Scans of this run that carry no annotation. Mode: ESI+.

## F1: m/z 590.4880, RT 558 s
>50%:
237.083
20-50%:
195.036 / 354.409
5-20%:
116.968
<5%:
134.979

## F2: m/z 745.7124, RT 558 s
>50%:
745.706
20-50%:
88.076 / 551.630
<5%:
70.067 / 195.035 / 354.411 / 355.417 / 550.618 / 550.640 / 604.535 / 604.559 / 606.544 / 679.613

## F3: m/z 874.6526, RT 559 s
>50%:
217.018 / 680.620
5-20%:
184.074 / 195.036 / 563.505 / 575.463 / 575.498 / 589.498 / 603.518 / 839.713 / 857.729
<5%:
549.489 / 577.514 / 601.519

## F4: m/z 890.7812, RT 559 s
>50%:
591.496 / 603.534 / 855.741 / 890.775
20-50%:
573.487 / 575.502 / 601.518
5-20%:
549.487 / 577.514 / 599.502 / 619.529 / 837.731 / 873.751
<5%:
593.505

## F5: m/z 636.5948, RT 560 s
>50%:
268.300 / 618.655
20-50%:
368.389
5-20%:
286.310
<5%:
296.330 / 313.275 / 337.275 / 339.290 / 601.522 / 619.639 / 636.603

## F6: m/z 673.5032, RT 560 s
>50%:
638.615
5-20%:
358.337 / 479.529
<5%:
268.301 / 315.280 / 368.385 / 399.273 / 427.420 / 478.536 / 479.500 / 618.658

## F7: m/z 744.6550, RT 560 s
>50%:
550.629
5-20%:
354.410 / 603.540 / 744.662
<5%:
195.035 / 339.291 / 423.390 / 443.319 / 548.863 / 687.635

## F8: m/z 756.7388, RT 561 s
>50%:
337.241 / 696.582 / 756.729
5-20%:
100.114 / 184.073 / 264.268 / 355.250 / 383.327 / 502.495 / 573.487 / 615.532 / 644.538 / 697.471 / 714.608

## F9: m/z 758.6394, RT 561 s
>50%:
195.036 / 564.608
20-50%:
100.113 / 184.073
5-20%:
116.968 / 371.060 / 565.082
<5%:
101.118 / 337.241 / 698.585 / 756.132

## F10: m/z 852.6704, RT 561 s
>50%:
195.036 / 563.503 / 577.518
20-50%:
535.471 / 549.487 / 561.489 / 565.513 / 817.727 / 835.738 / 852.668
5-20%:
537.488 / 551.503 / 575.503 / 579.498

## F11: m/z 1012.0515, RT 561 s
>50%:
354.409
5-20%:
195.038 / 575.499 / 589.492 / 591.500 / 817.707
<5%:
237.085 / 339.291 / 353.283 / 563.477 / 589.467 / 603.545 / 817.627

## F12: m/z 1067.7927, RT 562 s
>50%:
195.036
20-50%:
873.726
5-20%:
116.970 / 389.065 / 872.729
<5%:
184.074 / 196.040 / 371.058 / 872.760

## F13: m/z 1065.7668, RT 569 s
>50%:
871.733
20-50%:
1065.768
5-20%:
195.037
<5%:
870.721

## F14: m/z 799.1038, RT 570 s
>50%:
217.018 / 411.047
20-50%:
605.073
5-20%:
799.103
<5%:
393.038 / 587.062

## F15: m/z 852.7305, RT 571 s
>50%:
577.519 / 579.496
20-50%:
551.502 / 563.503 / 565.500 / 835.727
5-20%:
523.474 / 537.487 / 549.489 / 553.445 / 561.483 / 591.536 / 593.517 / 607.526

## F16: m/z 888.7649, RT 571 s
>50%:
888.760
20-50%:
589.482 / 871.738
5-20%:
565.482 / 575.503 / 577.516 / 591.497 / 601.515 / 603.532 / 615.499 / 617.512 / 853.723
<5%:
549.485 / 573.485

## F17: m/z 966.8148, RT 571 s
>50%:
195.036 / 931.766
20-50%:
575.504
5-20%:
196.041 / 577.525 / 603.529 / 617.522 / 627.539 / 629.552 / 649.512 / 667.525 / 772.677 / 881.732 / 949.793

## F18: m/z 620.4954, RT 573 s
>50%:
195.036
20-50%:
426.466
5-20%:
116.968 / 606.658
<5%:
356.395

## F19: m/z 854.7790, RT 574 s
>50%:
565.518 / 854.770
20-50%:
549.488 / 563.503 / 769.629
5-20%:
535.471 / 537.490 / 551.503 / 552.505 / 580.500 / 581.506 / 819.739 / 837.748
<5%:
553.511

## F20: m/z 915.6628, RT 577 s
>50%:
195.036 / 616.504 / 898.759
20-50%:
577.518 / 578.523 / 591.499 / 592.501 / 602.522 / 603.532 / 604.538 / 615.494 / 880.746
5-20%:
628.540 / 642.514

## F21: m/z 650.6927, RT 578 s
>50%:
650.690
20-50%:
592.637
5-20%:
59.063 / 632.634
<5%:
264.267 / 614.626

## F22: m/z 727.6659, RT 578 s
>50%:
727.662
20-50%:
482.427 / 510.459
5-20%:
453.394 / 454.398 / 467.406 / 468.410 / 481.423 / 495.438 / 496.443 / 509.455 / 524.476 / 538.488 / 692.650

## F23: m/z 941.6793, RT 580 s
>50%:
195.036 / 941.675
5-20%:
116.968 / 596.477 / 603.536 / 604.540 / 618.514 / 641.512 / 642.513 / 906.759 / 924.767
<5%:
577.514 / 578.519 / 595.471

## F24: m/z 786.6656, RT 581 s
>50%:
195.037 / 592.638
20-50%:
184.074
5-20%:
116.968
<5%:
264.270 / 757.623

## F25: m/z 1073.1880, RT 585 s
>50%:
480.550 / 481.554
20-50%:
1073.182
5-20%:
195.036
<5%:
1054.906

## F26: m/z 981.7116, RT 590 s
>50%:
195.037 / 981.706
5-20%:
116.968 / 787.603 / 899.699
<5%:
745.628 / 771.645 / 923.745 / 923.772 / 937.690

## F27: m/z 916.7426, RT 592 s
>50%:
603.532 / 617.511 / 899.767
20-50%:
575.503 / 577.514
5-20%:
571.471 / 576.506 / 593.509 / 599.499 / 601.515 / 604.537 / 605.539 / 643.528 / 881.754

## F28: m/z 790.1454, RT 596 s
>50%:
184.074 / 481.427 / 509.456 / 519.438 / 521.456
20-50%:
495.443 / 523.468 / 537.481 / 547.457 / 547.474 / 549.478 / 732.572
5-20%:
185.076 / 772.772

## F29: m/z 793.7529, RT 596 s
>50%:
521.455 / 522.457 / 548.474 / 550.489
20-50%:
493.425 / 494.429 / 496.443 / 519.440 / 520.443 / 547.472 / 549.486 / 576.506
5-20%:
495.440 / 578.522

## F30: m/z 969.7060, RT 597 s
>50%:
195.036
20-50%:
624.502
5-20%:
116.968 / 623.501 / 952.763
<5%:
622.487 / 648.505 / 650.519 / 696.500

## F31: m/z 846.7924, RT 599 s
>50%:
547.467 / 548.475 / 549.478 / 574.490 / 575.493
20-50%:
546.460 / 573.487 / 576.505 / 577.510 / 603.525 / 829.718
5-20%:
545.456 / 601.515 / 602.521

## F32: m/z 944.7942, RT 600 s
>50%:
599.501
20-50%:
621.484 / 647.500 / 927.743
5-20%:
601.518 / 603.532 / 605.543 / 623.502 / 629.547 / 645.485 / 645.542 / 649.519 / 673.511 / 909.786

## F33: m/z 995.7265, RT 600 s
>50%:
195.036
20-50%:
650.520
5-20%:
649.518
<5%:
116.968 / 696.502 / 978.763

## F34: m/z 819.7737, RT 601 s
>50%:
547.470 / 548.472 / 549.486 / 550.488 / 576.504
20-50%:
519.440 / 520.444 / 521.455 / 522.458 / 545.456 / 546.459 / 574.491 / 575.502
5-20%:
802.697

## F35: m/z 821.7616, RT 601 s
>50%:
548.472 / 549.480 / 550.486 / 551.493
20-50%:
521.449 / 522.455 / 523.459 / 524.467 / 547.466 / 552.497 / 575.496 / 576.503 / 577.508 / 578.513

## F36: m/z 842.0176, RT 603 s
>50%:
811.685
20-50%:
184.074 / 519.445 / 552.504 / 553.525 / 554.509 / 557.443 / 573.482 / 573.500 / 587.503 / 599.515 / 742.988 / 823.707 / 824.701

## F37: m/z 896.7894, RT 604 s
>50%:
550.491 / 551.494 / 879.738
20-50%:
549.487 / 573.484 / 597.482 / 599.502 / 623.496 / 625.515
5-20%:
575.499 / 601.516 / 622.491 / 624.506 / 651.524

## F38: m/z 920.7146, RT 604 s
>50%:
575.501
20-50%:
621.487 / 649.518 / 903.742
5-20%:
311.244 / 339.290 / 619.529 / 623.502
<5%:
293.226 / 547.470 / 573.487 / 599.503 / 601.518 / 917.814

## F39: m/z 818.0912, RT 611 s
>50%:
547.474 / 549.488
20-50%:
184.073 / 545.453 / 575.499 / 575.515 / 577.529
5-20%:
519.429 / 547.500 / 551.512 / 573.469
<5%:
577.541 / 760.591 / 800.775

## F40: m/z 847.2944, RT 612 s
>50%:
547.469 / 575.500
20-50%:
548.473 / 549.485 / 573.487 / 576.504
5-20%:
550.490 / 574.491 / 601.518 / 602.523 / 603.534 / 604.537 / 829.726 / 830.730

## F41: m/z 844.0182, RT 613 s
>50%:
195.035 / 545.448 / 573.494 / 575.512 / 577.509 / 607.665 / 649.721
20-50%:
184.073 / 547.458 / 549.487 / 571.452 / 571.486 / 589.514 / 601.525

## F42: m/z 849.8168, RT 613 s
>50%:
549.479 / 550.485 / 576.504 / 577.510 / 578.512
20-50%:
548.476 / 551.494 / 552.497 / 575.497
5-20%:
574.491 / 604.532 / 605.540 / 606.543 / 832.738

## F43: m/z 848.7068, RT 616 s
>50%:
548.476 / 549.482 / 550.491 / 551.495 / 575.499 / 576.507 / 577.510
20-50%:
574.492 / 578.523 / 579.526 / 605.542
5-20%:
547.473 / 603.529 / 604.538

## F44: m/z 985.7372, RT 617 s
>50%:
195.037 / 985.741
20-50%:
903.736
5-20%:
927.733
<5%:
116.969 / 134.978 / 640.530 / 698.509 / 827.704 / 839.706 / 879.742

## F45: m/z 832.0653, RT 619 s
>50%:
523.469 / 549.483 / 551.503 / 577.514
5-20%:
211.207 / 237.227 / 239.239 / 521.458 / 521.813 / 535.457 / 537.491 / 563.500 / 575.503 / 579.515

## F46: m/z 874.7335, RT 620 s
>50%:
550.492 / 551.495 / 575.501 / 603.531 / 605.541
20-50%:
549.488 / 574.491 / 576.507 / 577.512 / 601.513 / 602.523 / 604.538 / 857.750
5-20%:
579.526

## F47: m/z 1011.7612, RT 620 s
>50%:
195.036
20-50%:
853.720
5-20%:
953.736
<5%:
116.968 / 666.547 / 817.641 / 829.725 / 929.745 / 929.780

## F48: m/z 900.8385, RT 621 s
>50%:
576.507 / 577.511 / 601.512 / 883.766
20-50%:
575.502 / 600.507 / 602.522 / 603.529 / 604.537 / 605.541 / 628.538 / 629.543
5-20%:
599.501 / 627.529

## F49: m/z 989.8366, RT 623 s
>50%:
929.710 / 989.825
5-20%:
904.753 / 930.707
<5%:
59.062 / 195.036 / 549.498 / 575.501 / 577.519 / 606.530 / 854.740 / 869.684 / 904.711 / 930.745

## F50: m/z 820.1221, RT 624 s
>50%:
549.486
20-50%:
521.456 / 547.470 / 548.492 / 551.495 / 563.492 / 575.504 / 577.500
5-20%:
184.075 / 239.240 / 537.477 / 743.630
<5%:
551.524

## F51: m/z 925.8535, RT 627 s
>50%:
601.519 / 602.523 / 604.539 / 626.523 / 908.778
20-50%:
603.535 / 625.519 / 628.538
5-20%:
339.290 / 340.293 / 577.518 / 578.522 / 627.535 / 652.538

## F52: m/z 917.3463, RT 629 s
>50%:
612.884 / 917.343
20-50%:
613.891
5-20%:
611.874
<5%:
614.893

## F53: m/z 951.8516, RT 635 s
>50%:
605.551 / 606.552 / 627.537 / 628.539
20-50%:
650.522 / 652.534 / 934.796
5-20%:
339.290 / 340.296 / 603.540 / 604.536 / 630.551 / 649.517 / 651.537

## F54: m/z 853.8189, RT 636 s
>50%:
553.511 / 578.523 / 579.527 / 580.530
20-50%:
552.507 / 554.514
5-20%:
550.492 / 551.499 / 577.521 / 581.541 / 582.545
<5%:
607.559 / 608.561 / 836.771

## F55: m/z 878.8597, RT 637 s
>50%:
577.517 / 578.521 / 579.523 / 604.537 / 605.540
20-50%:
603.535
5-20%:
576.508 / 606.555 / 607.557 / 861.782
<5%:
265.254 / 266.257 / 575.504 / 875.991

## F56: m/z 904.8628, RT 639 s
>50%:
603.532 / 604.534 / 605.537
20-50%:
887.795
5-20%:
577.514 / 578.522 / 579.525 / 630.553 / 631.556
<5%:
265.253 / 266.256 / 606.556 / 607.553 / 901.916

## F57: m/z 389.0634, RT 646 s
>50%:
195.037
20-50%:
116.969 / 371.056
5-20%:
389.066
<5%:
134.980 / 152.990

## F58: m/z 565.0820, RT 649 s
>50%:
371.055
20-50%:
195.037
5-20%:
284.330 / 329.009 / 565.087

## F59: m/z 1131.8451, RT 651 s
>50%:
195.036 / 937.802 / 1131.851
5-20%:
910.789 / 936.782 / 936.815 / 937.858
<5%:
116.969 / 604.541 / 909.796 / 911.809 / 931.863 / 936.851 / 1087.689

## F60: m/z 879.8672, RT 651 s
>50%:
577.515 / 578.519 / 579.530 / 580.533 / 605.546 / 606.550
5-20%:
550.489 / 551.502 / 552.505 / 607.566 / 608.566 / 862.793 / 876.998
<5%:
549.487

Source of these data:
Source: Homo sapiens
Material: cultured liver cells
Method: positive mode QTOF
Strain: Huh-7
Project: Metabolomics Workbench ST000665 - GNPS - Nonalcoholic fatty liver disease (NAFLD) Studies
